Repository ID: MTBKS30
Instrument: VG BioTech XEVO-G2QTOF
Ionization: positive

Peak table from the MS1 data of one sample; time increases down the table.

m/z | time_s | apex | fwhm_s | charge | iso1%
128.968 | 4 | 1.4e2 | 2 | - | -
187.963 | 4 | 1.2e2 | 2 | - | -
171.998 | 5 | 1.5e2 | 3 | - | -
159.961 | 5 | 1.9e2 | 2 | - | -
159.972 | 5 | 2.2e2 | 2 | - | -
136.952 | 7 | 1.4e2 | 2 | - | -
171.993 | 7 | 1.9e2 | 3 | - | -
142.963 | 7 | 1.7e2 | 2 | - | -
241.883 | 8 | 1.4e2 | 4 | - | -
258.889 | 8 | 1.4e2 | 3 | - | -
182.960 | 8 | 1.4e2 | 6 | - | -
172.982 | 9 | 1.2e2 | 4 | - | -
186.983 | 9 | 1.2e2 | 5 | - | -
117.933 | 9 | 2.5e2 | 3 | - | -
153.127 | 9 | 1.3e2 | 3 | - | -
136.956 | 9 | 1.2e2 | 3 | - | -
158.000 | 10 | 1.1e2 | 4 | - | -
169.977 | 10 | 1.2e2 | 6 | - | -
182.965 | 12 | 1.5e2 | 5 | - | -
303.884 | 12 | 1.7e2 | 2 | - | -
159.971 | 14 | 3.5e2 | 1 | - | -
145.931 | 14 | 1.3e2 | 5 | - | -
146.940 | 14 | 1.2e2 | 3 | - | -
142.960 | 14 | 1.4e2 | 3 | - | -
140.997 | 15 | 1.1e2 | 3 | - | -
172.980 | 16 | 1.1e2 | 3 | - | -
182.964 | 16 | 1.8e2 | 3 | - | -
102.034 | 17 | 1.5e2 | 2 | - | -
184.985 | 17 | 2.5e2 | 13 | - | -
117.935 | 17 | 2.1e2 | 2 | - | -
145.955 | 18 | 1.2e2 | 5 | - | -
142.963 | 18 | 1.4e2 | 5 | - | -
145.930 | 19 | 2.1e2 | 3 | - | -
186.981 | 19 | 1.4e2 | 7 | - | -
223.064 | 19 | 1.1e2 | 5 | - | -
149.934 | 21 | 1.3e2 | 3 | - | -
107.950 | 21 | 2.2e2 | 4 | - | -
169.978 | 21 | 1.1e2 | 4 | - | -
142.959 | 22 | 2.2e2 | 5 | - | -
161.968 | 22 | 1.9e2 | 4 | - | -
136.952 | 22 | 1.2e2 | 2 | - | -
117.934 | 22 | 2.0e2 | 6 | - | -
184.988 | 23 | 2.5e2 | 2 | - | -
118.944 | 23 | 2.5e2 | 5 | - | -
187.958 | 23 | 1.3e2 | 1 | - | -
147.931 | 23 | 1.4e2 | 2 | - | -
139.960 | 23 | 1.4e2 | 4 | - | -
171.994 | 24 | 2.4e2 | 4 | - | -
131.968 | 24 | 1.1e2 | 2 | - | -
118.941 | 25 | 2.8e2 | 9 | - | -
182.958 | 25 | 1.5e2 | 2 | - | -
97.969 | 25 | 1.4e2 | 2 | - | -
163.946 | 26 | 1.9e2 | 1 | - | -
107.950 | 26 | 1.6e2 | 3 | - | -
149.933 | 26 | 1.4e2 | 3 | - | -
182.963 | 26 | 1.4e2 | 2 | - | -
171.988 | 26 | 1.3e2 | 3 | - | -
184.982 | 27 | 1.8e2 | 2 | - | -
107.952 | 28 | 2.0e2 | 1 | - | -
156.965 | 28 | 1.6e2 | 10 | - | -
111.019 | 28 | 1.5e2 | 4 | - | -
156.968 | 28 | 2.2e2 | 4 | - | -
184.990 | 28 | 1.2e2 | 2 | - | -
128.971 | 30 | 1.1e2 | 4 | - | -
154.963 | 30 | 1.2e2 | 4 | - | -
143.960 | 31 | 3.0e2 | 8 | - | -
186.986 | 31 | 1.4e2 | 6 | - | -
184.980 | 31 | 1.4e2 | 3 | - | -
131.969 | 31 | 1.1e2 | 4 | - | -
182.968 | 32 | 1.1e2 | 2 | - | -
171.993 | 32 | 2.4e2 | 4 | - | -
147.932 | 33 | 1.5e2 | 5 | - | -
118.940 | 33 | 1.9e2 | 3 | - | -
154.966 | 33 | 1.8e2 | 2 | - | -
169.973 | 33 | 1.3e2 | 1 | - | -
159.958 | 33 | 1.3e2 | 1 | - | -
145.929 | 34 | 2.5e2 | 2 | - | -
142.958 | 34 | 1.6e2 | 10 | - | -
96.961 | 35 | 1.4e2 | 4 | - | -
163.940 | 35 | 3.5e2 | 9 | - | -
172.976 | 35 | 1.3e2 | 2 | - | -
143.958 | 36 | 2.3e2 | 7 | - | -
117.934 | 36 | 2.1e2 | 6 | - | -
186.985 | 36 | 1.4e2 | 5 | - | -
136.951 | 36 | 1.2e2 | 3 | - | -
118.942 | 37 | 2.3e2 | 6 | - | -
139.962 | 37 | 2.0e2 | 7 | - | -
184.985 | 37 | 3.1e2 | 6 | - | -
161.968 | 37 | 1.4e2 | 4 | - | -
143.954 | 38 | 1.3e2 | 4 | - | -
107.949 | 39 | 1.3e2 | 6 | - | -
159.967 | 39 | 3.5e2 | 7 | - | -
145.931 | 39 | 1.4e2 | 4 | - | -
147.931 | 40 | 1.6e2 | 1 | - | -
97.968 | 40 | 1.5e2 | 7 | - | -
145.954 | 40 | 1.3e2 | 4 | - | -
182.958 | 40 | 1.2e2 | 4 | - | -
161.974 | 40 | 1.1e2 | 4 | - | -
140.996 | 41 | 1.5e2 | 2 | - | -
118.945 | 41 | 1.5e2 | 2 | - | -
317.902 | 43 | 1.7e2 | 3 | - | -
160.993 | 43 | 1.4e2 | 4 | - | -
158.013 | 43 | 2.5e2 | 4 | - | -
123.041 | 43 | 2.5e2 | 4 | - | -
100.025 | 44 | 2.8e2 | 5 | - | -
74.530 | 44 | 1.9e2 | 3 | - | -
175.119 | 52 | 3.5e2 | 2 | - | -
116.034 | 53 | 1.5e2 | 5 | - | -
160.097 | 56 | 3.1e2 | 9 | - | -
88.039 | 56 | 1.2e2 | 6 | - | -
147.064 | 57 | 3.0e2 | 4 | - | -
409.148 | 57 | 2.5e2 | 5 | - | -
163.063 | 57 | 1.5e2 | 9 | - | -
204.091 | 57 | 1.2e2 | 6 | - | -
411.168 | 57 | 3.4e2 | 8 | - | -
325.108 | 57 | 3.3e2 | 6 | - | -
70.066 | 57 | 3.1e2 | 5 | - | -
490.171 | 57 | 2.9e2 | 4 | - | -
343.111 | 57 | 2.8e2 | 4 | - | -
203.057 | 57 | 1.8e2 | 6 | - | -
136.062 | 57 | 1.6e2 | 10 | - | -
495.039 | 57 | 1.5e2 | 7 | - | -
225.015 | 57 | 1.4e2 | 6 | - | -
109.028 | 57 | 1.2e2 | 8 | - | -
160.104 | 57 | 1.2e2 | 10 | - | -
294.006 | 58 | 2.7e2 | 7 | - | -
130.086 | 58 | 2.6e2 | 6 | - | -
351.069 | 58 | 2.3e2 | 7 | - | -
143.035 | 58 | 2.2e2 | 8 | - | -
283.203 | 58 | 2.1e2 | 4 | - | -
124.041 | 58 | 2.0e2 | 4 | - | -
365.096 | 58 | 1.9e2 | 11 | - | -
144.098 | 58 | 1.6e2 | 7 | - | -
323.975 | 58 | 1.4e2 | 11 | - | -
405.008 | 59 | 3.0e2 | 6 | - | -
216.966 | 59 | 2.5e2 | 11 | - | -
160.111 | 59 | 2.1e2 | 5 | - | -
260.996 | 59 | 1.5e2 | 3 | - | -
72.081 | 60 | 3.4e2 | 6 | - | -
162.021 | 60 | 3.0e2 | 6 | - | -
233.064 | 60 | 2.9e2 | 5 | - | -
216.970 | 60 | 2.8e2 | 6 | - | -
368.006 | 60 | 2.2e2 | 7 | - | -
176.099 | 60 | 1.7e2 | 6 | - | -
348.074 | 61 | 2.2e2 | 8 | - | -
233.984 | 63 | 2.6e2 | 8 | - | -
510.837 | 63 | 1.3e2 | 5 | - | -
141.961 | 63 | 1.9e2 | 8 | - | -
256.131 | 63 | 1.5e2 | 5 | - | -
307.086 | 64 | 3.3e2 | 3 | - | -
367.996 | 64 | 1.6e2 | 5 | - | -
278.942 | 64 | 1.5e2 | 5 | - | -
229.976 | 64 | 3.4e2 | 8 | - | -
129.024 | 64 | 1.7e2 | 2 | - | -
172.062 | 65 | 2.1e2 | 9 | - | -
177.959 | 65 | 1.8e2 | 2 | - | -
159.945 | 65 | 1.7e2 | 4 | - | -
228.122 | 65 | 1.3e2 | 2 | - | -
101.023 | 65 | 1.3e2 | 3 | - | -
113.963 | 65 | 3.2e2 | 2 | - | -
172.975 | 65 | 1.4e2 | 3 | - | -
134.046 | 65 | 1.3e2 | 5 | - | -
307.080 | 66 | 2.0e2 | 9 | - | -
278.978 | 66 | 1.6e2 | 3 | - | -
85.028 | 66 | 1.3e2 | 3 | - | -
277.036 | 66 | 3.0e2 | 3 | - | -
89.025 | 66 | 2.4e2 | 2 | - | -
321.971 | 66 | 1.5e2 | 5 | - | -
264.018 | 66 | 1.2e2 | 3 | - | -
159.949 | 66 | 1.1e2 | 4 | - | -
321.964 | 66 | 3.3e2 | 3 | - | -
321.955 | 67 | 2.9e2 | 4 | - | -
264.109 | 67 | 2.7e2 | 2 | - | -
229.967 | 67 | 1.8e2 | 3 | - | -
150.076 | 67 | 1.5e2 | 3 | - | -
363.974 | 67 | 2.1e2 | 4 | - | -
368.002 | 67 | 1.6e2 | 3 | - | -
274.939 | 67 | 1.5e2 | 3 | - | -
144.982 | 67 | 1.1e2 | 4 | - | -
115.039 | 68 | 1.7e2 | 4 | - | -
363.969 | 68 | 1.6e2 | 3 | - | -
113.020 | 68 | 1.3e2 | 2 | - | -
116.066 | 68 | 1.2e2 | 2 | - | -
189.045 | 68 | 1.5e2 | 3 | - | -
217.955 | 68 | 1.3e2 | 3 | - | -
233.055 | 68 | 1.3e2 | 7 | - | -
233.068 | 68 | 1.1e2 | 8 | - | -
184.981 | 68 | 1.1e2 | 3 | - | -
175.024 | 69 | 3.1e2 | 3 | - | -
285.922 | 69 | 1.3e2 | 3 | - | -
159.945 | 69 | 1.2e2 | 3 | - | -
157.008 | 69 | 2.4e2 | 2 | - | -
251.072 | 69 | 2.2e2 | 2 | - | -
189.040 | 69 | 2.0e2 | 4 | - | -
229.953 | 69 | 1.6e2 | 5 | - | -
322.967 | 69 | 1.5e2 | 2 | - | -
379.165 | 69 | 1.1e2 | 2 | - | -
169.977 | 69 | 1.4e2 | 7 | - | -
206.955 | 69 | 1.2e2 | 5 | - | -
307.081 | 70 | 2.2e2 | 4 | - | -
